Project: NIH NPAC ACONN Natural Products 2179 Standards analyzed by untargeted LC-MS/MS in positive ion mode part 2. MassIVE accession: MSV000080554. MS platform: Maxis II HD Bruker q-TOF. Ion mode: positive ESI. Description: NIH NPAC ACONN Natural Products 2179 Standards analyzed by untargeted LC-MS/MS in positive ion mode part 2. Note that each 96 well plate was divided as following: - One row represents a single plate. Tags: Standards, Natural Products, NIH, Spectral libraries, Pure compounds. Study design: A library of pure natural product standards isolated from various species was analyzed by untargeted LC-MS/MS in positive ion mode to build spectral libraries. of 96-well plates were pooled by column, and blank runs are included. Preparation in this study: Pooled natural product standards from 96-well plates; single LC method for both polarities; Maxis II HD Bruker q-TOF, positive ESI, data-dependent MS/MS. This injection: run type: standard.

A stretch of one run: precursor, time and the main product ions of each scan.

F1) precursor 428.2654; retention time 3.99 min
{149.0962, 999}, {83.0479, 123}, {121.1008, 106}, {107.0501, 98}, {150.0980, 95}, {231.1395, 80}, {191.1085, 73}, {93.0696, 50}, {107.0850, 49}, {121.0649, 40}
{105.0697, 35}, {95.0489, 34}, {189.0915, 34}, {123.0809, 33}, {134.0720, 29}, {79.0516, 26}

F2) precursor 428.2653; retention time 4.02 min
{149.0961, 999}, {107.0500, 230}, {83.0480, 193}, {95.0486, 125}, {121.1007, 110}, {311.2920, 98}, {147.0810, 87}, {137.0589, 68}, {300.1125, 65}, {425.1632, 58}
{144.0952, 57}, {273.1478, 56}, {217.1181, 52}, {249.1439, 52}, {386.0611, 50}, {243.0399, 50}, {79.0191, 48}, {240.1966, 47}

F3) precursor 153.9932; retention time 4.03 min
{79.0208, 999}, {97.0074, 274}, {76.9255, 183}, {110.0109, 172}, {130.9386, 114}, {72.9366, 102}, {138.9367, 96}, {77.0369, 82}, {130.9968, 81}, {110.9849, 79}
{135.9209, 79}, {78.9986, 77}, {106.9815, 77}, {128.9725, 73}, {90.9403, 38}, {100.9422, 37}

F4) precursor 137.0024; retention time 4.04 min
{86.9928, 999}, {95.9977, 858}, {104.0155, 838}, {95.0077, 806}, {78.9851, 491}, {97.0019, 335}, {86.0043, 266}, {77.9882, 243}, {87.9902, 206}, {116.0062, 188}
{100.9895, 139}, {105.0135, 128}, {92.9911, 110}, {89.0724, 97}, {78.1007, 87}, {88.9865, 83}, {132.9267, 83}, {94.9851, 76}

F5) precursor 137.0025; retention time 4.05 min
{95.0089, 999}, {86.9933, 853}, {104.0153, 490}, {95.9980, 469}, {86.0045, 260}, {116.0089, 152}, {77.9869, 134}, {100.9949, 117}, {99.9997, 108}, {125.0085, 61}
{96.9953, 60}, {87.9326, 57}, {86.9615, 55}, {107.0056, 51}, {94.9603, 48}, {78.0113, 42}, {109.0293, 41}, {113.0220, 40}

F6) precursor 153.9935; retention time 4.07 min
{79.0185, 999}, {90.9478, 145}, {124.9828, 90}, {97.0056, 89}, {108.9594, 76}, {137.9262, 67}, {133.9973, 66}, {149.9865, 64}, {89.9494, 61}, {122.9437, 59}
{92.9370, 41}, {140.9290, 30}, {124.9300, 28}

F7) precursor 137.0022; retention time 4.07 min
{95.9996, 999}, {95.0072, 915}, {86.9937, 712}, {104.0142, 441}, {77.9898, 199}, {86.0036, 143}, {96.9953, 132}, {85.9552, 113}, {100.0023, 102}, {79.0821, 90}
{100.9884, 82}, {72.9381, 75}, {102.9527, 74}, {98.0247, 73}, {87.9909, 68}, {105.0467, 67}, {116.0000, 67}, {95.1257, 61}

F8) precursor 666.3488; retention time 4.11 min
{83.0476, 999}, {471.2421, 828}, {387.1870, 564}, {209.1199, 501}, {469.2235, 482}, {149.0956, 465}, {167.1086, 439}, {311.2958, 316}, {315.1187, 277}, {287.1289, 259}
{427.2140, 206}, {429.1942, 205}, {203.1107, 200}, {273.1136, 192}, {181.0867, 184}, {470.2243, 169}, {199.0732, 155}, {269.1250, 153}

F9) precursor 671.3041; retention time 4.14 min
{671.3127, 999}, {331.1566, 200}, {245.0766, 129}, {345.1289, 120}, {264.0858, 103}, {246.0872, 88}, {147.0803, 77}, {438.1847, 67}, {213.0850, 65}, {612.2960, 63}
{283.1710, 62}, {613.3141, 61}, {511.2233, 60}, {296.2232, 58}, {147.0527, 56}, {593.8134, 55}, {186.1050, 52}, {529.1549, 52}

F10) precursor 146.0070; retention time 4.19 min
{95.9985, 999}, {86.9941, 943}, {134.9195, 749}, {86.0029, 623}, {95.0086, 615}, {71.9293, 477}, {90.9479, 466}, {104.0166, 443}, {96.9964, 300}, {77.9876, 238}
{86.9762, 224}, {75.9465, 223}, {107.0007, 222}, {116.9827, 210}, {115.9961, 200}, {124.9901, 175}, {135.9706, 174}, {116.9168, 165}

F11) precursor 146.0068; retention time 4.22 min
{95.0084, 999}, {104.0155, 875}, {86.9923, 793}, {116.0104, 578}, {134.9203, 488}, {86.0012, 411}, {95.9972, 405}, {100.9438, 385}, {70.9602, 362}, {97.0030, 328}
{137.9051, 267}, {105.0012, 250}, {114.9612, 243}, {107.9716, 240}, {124.9850, 226}, {74.0122, 217}, {117.9152, 205}, {93.9574, 202}

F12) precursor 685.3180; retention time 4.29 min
{685.3250, 999}, {625.3013, 459}, {626.3047, 156}, {565.2822, 73}, {83.0479, 62}, {525.2477, 62}, {163.0759, 44}, {149.0962, 31}, {345.1363, 27}, {331.1584, 24}
{433.1984, 24}, {566.2910, 23}, {493.2203, 23}, {585.2778, 17}, {287.1273, 17}, {627.3103, 17}, {285.1149, 16}, {465.2188, 15}

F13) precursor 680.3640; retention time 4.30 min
{83.0492, 999}, {471.2393, 959}, {387.1814, 584}, {209.1175, 574}, {427.2159, 538}, {273.1140, 340}, {469.2271, 291}, {149.0955, 290}, {283.1746, 237}, {167.1092, 222}
{163.0769, 207}, {329.1736, 195}, {429.2288, 195}, {315.1224, 188}, {345.1734, 187}, {121.1019, 170}, {165.0916, 168}, {429.1895, 157}

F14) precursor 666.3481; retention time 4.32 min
{247.1328, 999}, {83.0483, 977}, {165.0911, 925}, {311.2968, 419}, {183.1026, 254}, {137.0963, 223}, {147.0799, 185}, {207.1015, 184}, {225.1132, 179}, {123.0438, 148}
{211.0937, 115}, {354.1738, 102}, {123.1118, 94}, {343.1794, 91}, {325.1632, 81}, {84.0503, 80}, {283.1253, 74}, {111.0458, 69}

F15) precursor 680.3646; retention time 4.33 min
{83.0490, 999}, {209.1198, 938}, {469.2245, 510}, {471.2555, 397}, {315.1296, 294}, {93.0723, 284}, {273.1296, 276}, {325.1748, 236}, {167.1047, 211}, {91.0577, 203}
{149.0979, 195}, {270.0668, 190}, {389.2090, 189}, {387.1886, 187}, {169.0935, 185}, {133.1007, 185}, {166.0990, 178}, {273.1859, 178}

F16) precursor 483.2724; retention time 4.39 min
{483.2748, 999}, {347.1477, 911}, {423.2541, 336}, {348.1492, 103}, {293.1867, 73}, {287.1244, 67}, {83.0463, 55}, {353.2109, 50}, {283.1748, 44}, {135.1166, 34}
{393.2412, 33}, {123.0414, 32}, {257.1133, 28}, {294.1971, 27}, {424.2608, 26}, {247.0882, 25}, {131.0833, 24}, {215.1445, 23}

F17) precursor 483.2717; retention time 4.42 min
{483.2743, 999}, {347.1470, 975}, {348.1500, 116}, {423.2507, 115}, {287.1279, 73}, {245.0780, 66}, {293.1866, 55}, {83.0471, 47}, {424.2559, 42}, {347.1075, 37}
{383.2198, 36}, {283.1759, 34}, {187.0759, 31}, {247.0886, 28}, {288.1366, 23}, {165.0910, 22}, {347.0569, 20}, {355.2223, 20}

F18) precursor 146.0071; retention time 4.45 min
{95.9973, 999}, {87.9908, 556}, {105.0093, 489}, {133.9258, 484}, {137.9198, 477}, {92.9491, 424}, {109.9533, 397}, {97.0006, 390}, {91.9546, 383}, {123.9610, 340}
{86.9911, 337}, {117.0686, 337}, {136.9178, 303}, {139.9210, 270}, {115.0537, 265}, {72.9350, 137}, {104.0137, 137}

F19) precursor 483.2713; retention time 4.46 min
{483.2733, 999}, {347.1458, 200}, {423.2474, 147}, {287.1271, 49}, {348.1505, 46}, {149.0969, 39}, {393.2432, 35}, {187.0762, 31}, {323.2034, 31}, {355.2293, 26}
{283.1800, 23}, {245.0836, 21}, {383.2242, 21}, {424.2516, 21}, {83.0469, 21}, {133.0854, 21}, {293.1860, 20}, {288.1223, 18}

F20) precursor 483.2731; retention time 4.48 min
{483.2743, 999}, {423.2506, 102}, {347.1462, 72}, {187.0740, 66}, {355.2258, 51}, {393.2413, 32}, {287.1237, 32}, {383.2216, 27}, {81.0717, 24}, {83.0493, 19}
{288.1301, 19}, {323.1995, 18}, {149.0984, 17}, {93.0695, 15}, {247.0963, 15}, {147.1156, 14}, {95.0506, 12}, {353.2092, 12}

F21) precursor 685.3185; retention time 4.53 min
{685.3234, 999}, {379.1736, 101}, {269.1145, 61}, {585.2720, 60}, {625.3000, 51}, {83.0479, 45}, {347.1454, 41}, {303.1558, 40}, {626.2973, 27}, {165.0912, 25}
{586.2719, 21}, {380.1788, 16}, {187.0736, 13}, {229.0865, 12}, {186.0670, 12}, {348.1538, 12}, {543.2617, 11}, {279.1176, 11}

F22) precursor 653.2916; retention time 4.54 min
{653.2953, 999}, {269.1159, 122}, {553.2433, 76}, {347.1475, 66}, {593.2773, 56}, {186.0646, 46}, {287.1245, 34}, {271.1304, 30}, {554.2470, 26}, {165.0904, 26}
{247.0933, 20}, {243.0632, 19}, {187.0696, 18}, {270.1201, 18}, {83.0481, 14}, {348.1530, 13}, {245.0825, 10}, {594.2814, 9}

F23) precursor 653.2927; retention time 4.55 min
{653.2963, 999}, {269.1171, 130}, {553.2481, 87}, {347.1495, 83}, {271.1315, 54}, {186.0667, 53}, {287.1225, 41}, {83.0469, 40}, {593.2804, 39}, {165.0920, 33}
{247.0923, 31}, {187.0722, 22}, {554.2489, 15}, {270.1201, 15}, {203.0787, 15}, {594.2930, 14}, {494.2267, 14}, {137.0942, 13}

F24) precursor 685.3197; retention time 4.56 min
{685.3233, 999}, {379.1746, 125}, {585.2678, 60}, {269.1143, 57}, {625.2982, 46}, {380.1764, 32}, {83.0485, 24}, {626.3048, 22}, {586.2709, 18}, {525.2486, 16}
{377.1551, 11}, {279.1223, 11}, {149.0973, 10}, {303.1602, 10}, {361.1646, 10}, {165.0925, 9}, {485.2229, 8}, {317.1330, 8}

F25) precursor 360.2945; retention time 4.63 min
{79.0213, 999}, {282.2768, 504}, {105.0345, 372}, {290.8920, 319}, {97.0993, 201}, {271.8884, 186}, {93.0684, 161}, {265.2483, 141}, {83.0852, 125}, {300.8808, 115}
{135.1168, 104}, {152.9528, 103}, {299.8823, 98}, {247.2397, 96}, {163.0729, 87}, {125.0977, 86}, {342.2246, 82}, {155.9563, 79}

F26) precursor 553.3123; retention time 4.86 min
{251.0468, 999}, {363.1734, 831}, {419.2371, 593}, {307.1110, 557}, {475.2963, 372}, {364.1787, 166}, {420.2409, 132}, {308.1136, 97}, {252.0508, 63}, {147.1200, 52}
{175.0180, 46}, {79.0219, 45}, {476.2950, 44}, {73.0474, 29}, {553.3074, 26}, {175.2251, 25}, {355.0663, 24}, {269.0598, 20}

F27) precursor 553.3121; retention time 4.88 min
{251.0480, 999}, {363.1740, 882}, {307.1103, 716}, {419.2351, 564}, {475.3006, 360}, {364.1772, 156}, {420.2387, 115}, {252.0477, 90}, {476.3017, 61}, {308.1132, 47}
{225.0401, 43}, {175.0126, 41}, {419.1916, 35}, {355.0712, 32}, {79.0200, 29}, {299.3515, 25}, {475.2533, 23}, {363.1136, 23}

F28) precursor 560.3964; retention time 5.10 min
{165.0912, 999}, {83.0484, 271}, {137.0624, 149}, {123.0446, 136}, {123.0822, 119}, {137.0993, 117}, {147.0784, 98}, {166.0932, 65}, {109.0643, 63}, {560.3925, 52}
{247.1344, 52}, {105.0684, 51}, {124.0453, 48}, {109.1006, 44}, {103.0379, 43}, {149.0592, 43}, {289.0310, 40}, {107.0769, 40}

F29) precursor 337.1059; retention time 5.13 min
{337.1045, 999}, {169.0731, 132}, {212.9605, 104}, {83.0899, 103}, {95.0841, 102}, {80.0512, 96}, {132.0772, 94}, {220.0699, 92}, {156.1404, 84}, {206.1163, 83}
{308.8720, 80}, {83.0784, 75}, {202.1342, 70}, {182.9461, 69}, {193.8738, 65}, {295.1000, 65}, {307.1262, 64}, {114.9468, 60}

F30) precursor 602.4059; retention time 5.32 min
{165.0925, 999}, {83.0491, 485}, {247.1351, 483}, {207.1026, 401}, {147.0813, 200}, {95.0514, 127}, {107.0857, 115}, {165.0557, 110}, {119.0854, 98}, {123.0465, 97}
{208.1036, 95}, {137.0969, 77}, {103.0364, 66}, {248.1345, 60}, {425.3159, 59}, {162.0964, 57}, {155.0451, 55}, {314.2389, 52}

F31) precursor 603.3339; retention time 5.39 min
{603.3347, 999}, {271.1311, 295}, {227.0688, 210}, {331.1527, 107}, {104.9977, 65}, {195.0479, 65}, {347.1454, 64}, {230.0920, 58}, {330.1443, 55}, {149.0935, 54}
{228.0690, 39}, {180.0653, 32}, {443.2545, 29}, {140.0220, 26}, {83.0358, 26}, {355.1930, 25}, {195.0842, 24}, {456.1642, 23}

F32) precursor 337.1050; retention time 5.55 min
{337.1035, 999}, {321.3040, 151}, {237.2301, 127}, {163.0039, 123}, {120.0872, 119}, {172.9961, 117}, {121.1020, 111}, {133.0460, 102}, {290.8988, 98}, {265.8346, 88}
{296.2932, 88}, {152.9518, 87}, {192.0922, 85}, {301.3692, 85}, {198.9541, 83}, {122.9206, 81}, {189.0072, 81}, {230.9659, 78}

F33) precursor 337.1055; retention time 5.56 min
{337.1078, 999}, {155.9882, 166}, {153.1342, 161}, {153.9620, 153}, {159.1233, 149}, {165.1254, 111}, {183.0972, 107}, {172.9781, 95}, {213.9278, 85}, {302.8487, 85}
{101.0026, 71}, {308.8985, 69}, {150.9467, 68}, {198.9630, 67}, {137.9283, 66}, {180.9436, 66}, {258.9545, 66}, {326.9042, 64}

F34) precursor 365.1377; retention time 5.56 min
{365.1365, 999}, {284.3008, 728}, {300.8816, 140}, {219.1436, 68}, {282.8689, 66}, {285.2972, 59}, {243.1227, 51}, {80.9461, 51}, {346.0259, 50}, {115.9934, 50}
{306.7753, 47}, {135.0695, 43}, {157.9917, 42}, {97.0272, 41}, {155.9583, 40}, {316.9970, 38}, {219.0908, 37}, {194.8601, 37}

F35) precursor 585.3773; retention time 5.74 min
{585.3799, 999}, {269.1153, 42}, {485.3241, 42}, {83.0484, 36}, {229.0841, 30}, {525.3575, 20}, {165.0921, 17}, {270.1205, 17}, {329.1043, 9}, {329.1408, 9}
{137.0964, 8}, {483.3140, 7}, {271.1310, 7}, {167.0692, 7}, {486.3347, 7}, {330.1489, 7}, {174.9518, 6}, {140.0677, 6}

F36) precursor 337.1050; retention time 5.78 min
{337.1046, 999}, {212.9536, 109}, {187.8870, 107}, {249.1104, 101}, {320.3341, 98}, {172.9632, 90}, {166.9199, 82}, {302.9232, 80}, {158.0038, 78}, {239.9853, 75}
{290.8950, 74}, {327.8386, 73}, {154.9728, 71}, {210.8846, 71}, {142.9985, 67}, {79.0033, 64}, {214.8692, 57}, {216.9669, 53}

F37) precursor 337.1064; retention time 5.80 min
{337.1036, 999}, {170.9623, 175}, {122.9395, 126}, {155.1083, 115}, {163.0776, 112}, {313.9761, 104}, {128.1063, 100}, {184.9780, 95}, {166.9606, 87}, {145.0894, 81}
{154.9492, 78}, {136.9547, 77}, {152.9536, 77}, {198.9546, 76}, {180.9462, 72}, {217.0623, 70}, {162.9468, 61}, {214.8689, 59}

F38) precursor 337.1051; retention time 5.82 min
{337.1026, 999}, {258.9610, 210}, {153.9642, 176}, {182.9463, 169}, {170.9608, 165}, {91.0549, 164}, {222.9163, 154}, {211.0975, 115}, {235.1397, 115}, {198.9327, 112}
{165.9809, 111}, {212.9551, 111}, {132.9887, 89}, {219.0929, 89}, {288.9078, 88}, {296.3344, 84}, {154.9467, 78}, {155.9908, 77}

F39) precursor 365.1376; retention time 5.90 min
{365.1377, 999}, {300.8794, 128}, {154.9467, 56}, {342.0156, 50}, {272.8822, 49}, {153.9610, 49}, {203.9468, 46}, {231.9095, 44}, {83.0797, 42}, {160.9509, 39}
{174.9560, 35}, {282.8702, 34}, {93.9581, 32}, {76.0380, 32}, {76.9517, 32}, {336.9295, 31}, {243.0988, 28}, {155.9605, 26}

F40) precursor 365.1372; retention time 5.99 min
{365.1374, 999}, {300.8781, 154}, {155.9532, 121}, {318.8947, 66}, {154.9504, 57}, {83.0856, 53}, {348.1489, 48}, {247.2491, 45}, {272.8878, 45}, {343.0137, 42}
{353.0112, 42}, {206.0424, 39}, {145.0312, 37}, {93.0697, 36}, {351.9950, 32}, {262.9553, 32}, {241.8843, 29}, {94.9349, 29}

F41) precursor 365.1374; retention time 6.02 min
{365.1368, 999}, {300.8735, 172}, {354.8769, 65}, {324.9217, 57}, {212.8695, 53}, {276.8859, 51}, {272.8851, 50}, {318.8925, 49}, {284.8735, 41}, {149.0990, 37}
{219.8907, 35}, {286.0183, 33}, {168.9389, 33}, {96.9538, 32}, {177.1628, 31}, {205.0797, 29}, {282.8195, 29}, {254.8647, 28}

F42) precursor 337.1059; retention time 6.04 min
{337.1069, 999}, {200.9509, 237}, {296.3331, 223}, {232.9914, 132}, {199.9603, 126}, {152.9526, 116}, {212.9525, 101}, {210.0032, 90}, {139.9260, 80}, {230.9926, 78}
{265.1571, 75}, {154.9738, 72}, {142.9627, 69}, {276.9397, 68}, {317.1550, 67}, {82.9437, 66}, {218.8685, 66}, {180.1116, 65}

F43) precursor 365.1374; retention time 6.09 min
{365.1378, 999}, {272.8820, 164}, {300.8843, 114}, {243.1043, 111}, {341.9931, 83}, {130.1572, 76}, {154.9449, 61}, {301.8815, 58}, {282.8666, 57}, {304.8859, 52}
{257.8880, 47}, {155.9543, 46}, {128.8805, 45}, {244.8882, 44}, {300.3309, 42}, {191.8931, 37}, {224.8854, 36}, {291.8903, 35}

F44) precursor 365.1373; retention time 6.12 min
{365.1368, 999}, {300.8785, 267}, {282.8755, 109}, {272.8842, 83}, {283.8643, 64}, {187.9455, 61}, {153.9575, 50}, {322.9814, 48}, {233.0743, 46}, {251.0944, 45}
{115.9644, 45}, {152.9509, 42}, {89.8919, 40}, {230.8858, 40}, {342.0341, 40}, {248.8954, 38}, {122.9426, 37}, {235.1257, 37}

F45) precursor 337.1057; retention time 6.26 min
{337.1052, 999}, {152.9553, 234}, {170.9609, 216}, {185.1083, 108}, {180.9476, 102}, {269.1437, 94}, {333.1359, 91}, {198.0536, 88}, {154.9957, 85}, {226.1524, 85}
{155.9895, 80}, {154.9732, 77}, {216.9670, 76}, {124.9374, 75}, {105.0438, 74}, {230.9674, 73}, {279.1228, 72}, {212.9479, 69}

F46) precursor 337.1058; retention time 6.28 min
{337.1108, 999}, {182.9491, 203}, {79.0192, 144}, {162.9418, 130}, {154.9666, 121}, {172.9531, 115}, {152.9548, 108}, {90.9770, 98}, {81.0320, 90}, {118.9624, 89}
{172.8869, 87}, {93.9569, 79}, {188.9982, 78}, {131.0006, 76}, {164.9672, 74}, {158.9284, 74}, {201.0074, 73}, {174.9840, 67}

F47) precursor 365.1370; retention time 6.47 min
{365.1377, 999}, {300.8763, 165}, {172.9572, 130}, {272.8779, 90}, {247.0753, 63}, {153.0662, 60}, {318.8857, 59}, {124.9345, 48}, {198.2298, 48}, {224.8631, 42}
{164.8816, 40}, {187.9449, 39}, {233.0768, 39}, {296.0487, 39}, {233.8883, 38}, {208.9837, 36}, {105.0191, 35}, {286.9869, 35}

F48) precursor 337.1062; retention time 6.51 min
{337.1092, 999}, {152.9490, 170}, {269.0041, 115}, {93.0752, 113}, {111.0945, 111}, {102.8999, 95}, {172.9852, 91}, {79.0209, 88}, {120.9657, 88}, {198.9562, 82}
{154.9681, 81}, {171.9751, 77}, {173.1006, 76}, {155.9830, 75}, {172.9569, 72}, {214.9693, 66}, {212.9589, 60}, {121.1052, 58}

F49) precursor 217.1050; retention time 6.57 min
{217.1055, 999}, {80.9460, 163}, {82.9477, 57}, {176.0734, 54}, {108.9203, 45}, {138.9185, 38}

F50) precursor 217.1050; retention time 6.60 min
{217.1034, 999}, {80.9491, 199}, {139.9319, 135}, {135.9272, 134}, {148.0896, 128}, {200.0578, 92}, {90.9755, 88}, {202.1276, 78}, {120.0794, 73}, {154.9680, 72}
{160.9396, 72}, {187.1260, 65}, {156.9633, 59}, {144.9884, 59}, {104.9655, 50}, {175.9729, 47}

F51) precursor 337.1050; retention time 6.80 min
{337.1069, 999}, {154.9655, 132}, {142.9858, 127}, {167.9751, 76}, {198.9538, 60}, {153.9528, 56}, {258.9362, 51}, {158.0935, 49}, {237.2253, 48}, {218.1303, 47}
{180.9512, 45}, {200.9463, 44}, {276.9803, 38}, {170.9599, 31}

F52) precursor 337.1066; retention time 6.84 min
{337.1056, 999}, {198.9694, 138}, {167.9267, 135}, {164.9381, 132}, {291.1260, 129}, {140.9317, 126}, {272.8759, 108}, {215.0414, 104}, {252.8756, 100}, {171.2201, 95}
{138.9340, 94}, {189.9140, 86}, {154.9611, 82}, {217.9220, 80}, {190.9969, 73}, {122.9401, 72}, {170.8650, 62}, {186.9936, 61}

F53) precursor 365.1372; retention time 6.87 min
{365.1349, 999}, {282.8696, 101}, {300.8781, 81}, {280.9056, 78}, {152.9537, 69}, {105.0443, 58}, {154.9543, 56}, {259.9103, 52}, {361.7314, 50}, {199.8801, 49}
{218.0932, 48}, {229.9005, 48}, {237.9004, 48}, {252.8536, 47}, {302.8750, 47}, {301.8804, 44}, {121.9667, 43}, {162.9972, 39}

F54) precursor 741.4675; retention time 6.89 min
{663.4562, 999}, {495.2670, 817}, {607.3949, 561}, {439.2059, 483}, {551.3302, 448}, {664.4604, 278}, {383.1423, 242}, {496.2718, 203}, {608.3948, 164}, {552.3359, 131}
{440.2119, 106}, {327.0790, 105}, {384.1471, 52}, {663.3872, 45}, {665.4690, 41}, {251.0457, 40}, {497.2753, 37}, {363.1739, 36}

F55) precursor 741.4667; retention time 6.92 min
{663.4598, 999}, {495.2683, 683}, {439.2064, 531}, {607.3947, 481}, {551.3311, 384}, {383.1436, 382}, {664.4619, 213}, {496.2708, 190}, {327.0793, 162}, {440.2098, 153}
{608.4022, 130}, {552.3323, 92}, {307.1155, 71}, {384.1490, 56}, {251.0480, 54}, {147.1196, 52}, {439.1644, 40}, {609.3992, 39}

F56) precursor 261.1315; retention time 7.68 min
{261.1301, 999}, {154.9468, 144}, {172.9590, 65}, {170.9952, 50}, {166.9602, 34}, {159.9711, 31}, {190.0630, 27}, {117.0732, 26}, {133.0678, 26}, {194.0133, 25}
{121.0647, 25}, {233.8962, 21}, {148.0764, 21}, {155.0586, 20}, {173.9668, 19}, {156.9408, 19}, {203.1110, 18}, {199.0837, 18}

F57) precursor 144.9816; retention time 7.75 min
{121.9661, 999}, {131.9643, 282}, {121.9382, 107}, {98.9555, 97}, {123.9715, 55}, {122.9694, 50}

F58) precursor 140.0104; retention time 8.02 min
{97.0070, 999}, {124.9651, 737}, {99.0032, 689}, {88.9929, 234}, {80.9907, 213}, {126.9848, 212}, {90.9909, 191}, {110.0073, 190}, {78.9968, 175}, {140.0077, 169}
{117.0157, 163}, {109.9745, 160}, {125.9734, 141}, {124.9983, 135}, {78.9594, 135}, {122.9832, 131}, {122.9708, 124}, {109.9597, 110}

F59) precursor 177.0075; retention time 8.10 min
{95.0091, 999}, {104.0143, 653}, {96.0056, 372}, {86.0028, 324}, {116.0060, 303}, {117.0035, 261}, {105.0128, 225}, {125.0103, 184}, {118.0006, 172}, {86.9984, 147}
{146.0083, 145}, {97.0033, 141}, {126.0085, 93}, {108.9960, 85}, {147.0057, 78}, {77.9922, 66}, {87.9997, 62}, {174.9827, 45}

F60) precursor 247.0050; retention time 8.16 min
{159.0076, 999}, {186.9281, 797}, {187.0025, 556}, {171.9039, 485}, {143.0110, 356}, {168.9170, 337}, {143.9826, 308}, {168.9915, 281}, {140.9958, 235}, {153.8933, 186}
{125.0010, 157}, {90.9033, 129}, {189.9148, 126}, {204.9402, 102}, {108.9128, 96}, {160.0102, 75}, {99.0033, 58}, {145.9632, 40}

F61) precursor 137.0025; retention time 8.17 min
{95.0107, 999}, {95.9996, 899}, {104.0154, 538}, {86.9913, 514}, {116.0067, 450}, {86.0047, 207}, {77.9871, 179}, {125.0128, 140}, {70.9492, 88}, {97.0079, 71}
{105.0027, 67}, {107.9911, 64}, {87.9293, 55}, {117.9996, 51}, {95.0978, 50}, {96.9951, 47}, {117.8553, 47}, {95.9754, 41}

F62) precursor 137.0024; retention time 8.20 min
{95.0087, 999}, {95.9978, 708}, {86.9927, 705}, {104.0139, 347}, {86.0042, 316}, {77.9859, 179}, {116.0056, 146}, {97.0029, 102}, {78.9909, 67}, {108.9598, 65}
{108.0137, 46}, {107.9891, 44}, {134.9199, 43}, {95.0453, 41}, {78.0123, 40}, {73.9787, 39}, {88.0000, 37}, {76.9964, 36}

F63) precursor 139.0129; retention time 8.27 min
{97.0071, 999}, {78.9962, 264}, {122.9706, 123}, {79.0204, 106}, {118.0154, 103}, {88.9891, 69}, {95.9988, 65}, {109.0118, 59}, {99.0070, 59}, {117.0150, 56}
{108.9899, 52}, {124.9626, 50}, {125.9574, 47}, {123.0052, 42}, {97.9951, 40}, {87.0011, 36}, {100.9986, 36}, {76.9622, 32}

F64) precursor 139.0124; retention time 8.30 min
{97.0071, 999}, {78.9971, 333}, {109.0113, 154}, {108.9912, 128}, {118.0159, 118}, {120.9880, 114}, {122.9704, 106}, {79.0218, 106}, {99.0029, 98}, {95.0097, 94}
{104.9600, 75}, {88.9929, 64}, {126.9849, 60}, {80.9960, 57}, {125.9682, 49}, {127.9771, 45}, {90.9793, 40}, {95.9983, 35}

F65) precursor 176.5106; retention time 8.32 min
{95.0091, 999}, {104.0143, 363}, {116.0059, 339}, {86.0030, 270}, {146.0077, 133}, {125.0108, 132}, {96.0024, 104}, {86.9935, 72}, {76.9982, 45}, {118.0020, 44}
{105.0138, 42}, {117.0020, 34}, {107.0011, 34}, {77.9874, 31}, {97.0018, 24}, {137.0019, 22}

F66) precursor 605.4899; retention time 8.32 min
{170.9582, 999}, {545.4885, 769}, {152.9479, 499}, {545.9910, 245}, {575.4935, 236}, {188.9684, 180}, {155.9346, 150}, {137.9233, 122}, {546.4908, 113}, {247.9315, 85}
{171.9571, 85}, {565.9683, 84}, {536.4819, 79}, {321.9283, 75}, {489.4791, 53}, {566.4898, 53}, {172.9530, 52}, {144.9896, 50}

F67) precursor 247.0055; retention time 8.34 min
{159.0070, 999}, {187.0012, 935}, {186.9280, 744}, {171.9039, 672}, {143.0110, 598}, {168.9171, 340}, {168.9910, 332}, {143.9839, 267}, {140.9962, 228}, {153.8911, 174}
{125.9735, 162}, {125.0004, 136}, {204.9376, 131}, {90.9023, 124}, {189.9131, 94}, {141.0160, 80}, {188.9285, 64}, {160.0122, 62}

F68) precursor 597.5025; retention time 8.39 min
{528.4988, 999}, {537.4991, 246}, {519.4886, 155}, {529.0012, 103}, {172.9942, 102}, {545.4960, 98}, {451.4857, 75}, {442.4832, 75}, {170.9599, 69}, {368.9891, 69}
{321.9202, 54}, {507.4995, 52}, {499.0068, 49}, {529.4927, 48}, {264.9438, 48}, {441.7961, 47}, {215.0430, 46}, {136.9597, 44}

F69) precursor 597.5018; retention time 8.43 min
{528.4982, 999}, {519.4903, 277}, {529.0054, 249}, {154.9827, 166}, {172.9984, 162}, {537.5054, 145}, {545.9644, 113}, {433.4922, 77}, {451.9942, 75}, {215.0644, 71}
{95.0085, 71}, {170.9605, 69}, {480.4870, 65}, {320.9130, 64}, {528.4521, 63}, {392.3552, 62}, {472.4956, 61}, {248.9157, 60}

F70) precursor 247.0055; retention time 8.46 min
{159.0074, 999}, {143.0116, 608}, {171.9059, 575}, {187.0022, 553}, {186.9273, 529}, {125.0021, 341}, {143.9842, 290}, {168.9935, 288}, {153.8933, 257}, {168.9193, 228}
{189.9193, 145}, {141.0148, 102}, {185.0068, 95}, {90.9029, 83}, {186.9625, 83}, {109.9789, 72}, {108.9097, 68}, {204.9359, 68}

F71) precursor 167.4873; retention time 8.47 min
{100.0014, 999}, {101.9988, 796}, {134.9549, 544}, {152.9660, 457}, {134.9195, 412}, {109.0072, 386}, {90.9476, 342}, {111.0026, 318}, {108.0159, 288}, {108.9589, 216}
{150.9506, 216}, {123.9907, 209}, {79.0193, 170}, {97.0068, 167}, {91.9846, 143}, {101.0042, 123}, {121.9864, 101}, {155.0195, 99}

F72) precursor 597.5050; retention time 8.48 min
{528.4977, 999}, {519.4911, 324}, {136.9747, 192}, {528.9938, 166}, {537.4991, 152}, {442.4874, 112}, {545.9539, 68}, {566.9871, 65}, {507.4952, 61}, {529.4924, 59}
{321.9284, 58}, {565.9707, 58}, {521.3181, 50}, {395.4825, 49}, {451.4994, 48}, {454.9361, 48}, {170.9575, 46}, {173.0007, 45}
